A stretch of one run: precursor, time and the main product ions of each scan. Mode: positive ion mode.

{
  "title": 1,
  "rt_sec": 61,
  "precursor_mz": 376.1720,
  "mz": [152.059, 201.089, 129.105, 245.077, 201.124, 143.123, 183.118, 215.130, 148.061, 86.102, 187.144, 229.121, 200.145, 134.047],
  "intensity": [100, 59, 41, 37, 34, 30, 19, 19, 18, 17, 16, 16, 16, 15]
}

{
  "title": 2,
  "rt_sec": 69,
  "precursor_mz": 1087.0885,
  "mz": [922.009, 923.020, 166.093, 414.272, 599.269, 561.010, 922.116, 283.126, 1076.859],
  "intensity": [100, 33, 11, 6, 6, 6, 6, 5, 5]
}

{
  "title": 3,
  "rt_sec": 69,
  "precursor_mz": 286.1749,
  "mz": [153.043, 154.030, 110.038, 129.108, 215.144, 110.074, 130.093, 244.162, 175.121, 167.079, 136.019, 147.116],
  "intensity": [100, 16, 14, 9, 7, 7, 6, 5, 5, 5, 4, 4]
}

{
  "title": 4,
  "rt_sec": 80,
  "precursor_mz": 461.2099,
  "mz": [242.100, 129.107, 243.101, 201.087, 147.081, 201.121, 86.102, 148.057, 258.100, 102.061, 203.104, 84.086, 187.107, 168.049],
  "intensity": [100, 15, 11, 8, 8, 7, 7, 6, 6, 5, 5, 5, 5, 5]
}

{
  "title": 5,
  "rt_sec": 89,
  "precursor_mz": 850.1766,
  "mz": [229.155, 230.156, 807.998, 231.172],
  "intensity": [100, 15, 10, 5]
}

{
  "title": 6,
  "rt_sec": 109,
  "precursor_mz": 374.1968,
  "mz": [262.139, 185.165, 130.090, 129.105, 86.101, 147.115, 187.071, 136.065, 102.060, 145.063, 274.103, 159.080, 84.084, 245.073],
  "intensity": [100, 71, 57, 56, 45, 40, 39, 34, 31, 27, 26, 21, 16, 15]
}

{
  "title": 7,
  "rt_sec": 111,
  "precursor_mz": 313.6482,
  "mz": [110.076, 215.136, 156.078, 136.079, 84.084, 102.058, 181.104, 195.113, 182.080, 175.118, 203.106, 129.105, 192.079, 130.053],
  "intensity": [100, 24, 23, 22, 15, 14, 14, 12, 12, 11, 11, 11, 10, 10]
}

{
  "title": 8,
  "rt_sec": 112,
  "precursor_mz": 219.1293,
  "mz": [110.076, 156.079, 157.085, 95.067, 120.083, 91.058, 84.086, 83.066, 130.068, 162.105, 174.105, 173.133, 107.051, 148.090],
  "intensity": [100, 27, 13, 12, 10, 6, 6, 6, 5, 5, 5, 5, 5, 4]
}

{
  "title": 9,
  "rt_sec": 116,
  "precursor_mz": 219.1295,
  "mz": [110.075, 156.079, 86.102, 84.089, 120.085, 111.075, 162.103, 95.064, 103.059],
  "intensity": [100, 46, 12, 8, 7, 7, 7, 5, 5]
}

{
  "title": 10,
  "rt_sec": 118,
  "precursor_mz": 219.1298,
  "mz": [110.076, 156.079, 111.078, 86.103, 83.065, 93.051, 157.133, 122.075, 95.066, 162.108],
  "intensity": [100, 47, 19, 10, 9, 8, 5, 4, 4, 4]
}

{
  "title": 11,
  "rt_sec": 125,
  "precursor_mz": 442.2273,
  "mz": [141.105, 169.099, 187.110, 116.075, 284.160, 256.127, 129.107, 136.076, 131.087, 142.105, 217.116, 84.052, 212.099, 226.121],
  "intensity": [100, 59, 57, 51, 22, 19, 13, 11, 10, 8, 8, 8, 7, 7]
}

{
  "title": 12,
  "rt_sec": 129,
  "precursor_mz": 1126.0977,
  "mz": [205.097, 188.072, 922.012, 206.099, 189.074],
  "intensity": [100, 74, 18, 11, 9]
}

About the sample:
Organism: Mus musculus
Acquired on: maXis 4G
Preparation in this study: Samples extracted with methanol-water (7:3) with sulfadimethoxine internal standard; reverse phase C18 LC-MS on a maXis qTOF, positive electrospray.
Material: duodenum
Treatment: glycocholic acid gavage
Extract: methanol-water (7:3)
Title: Bile acids gavage experiment
Repository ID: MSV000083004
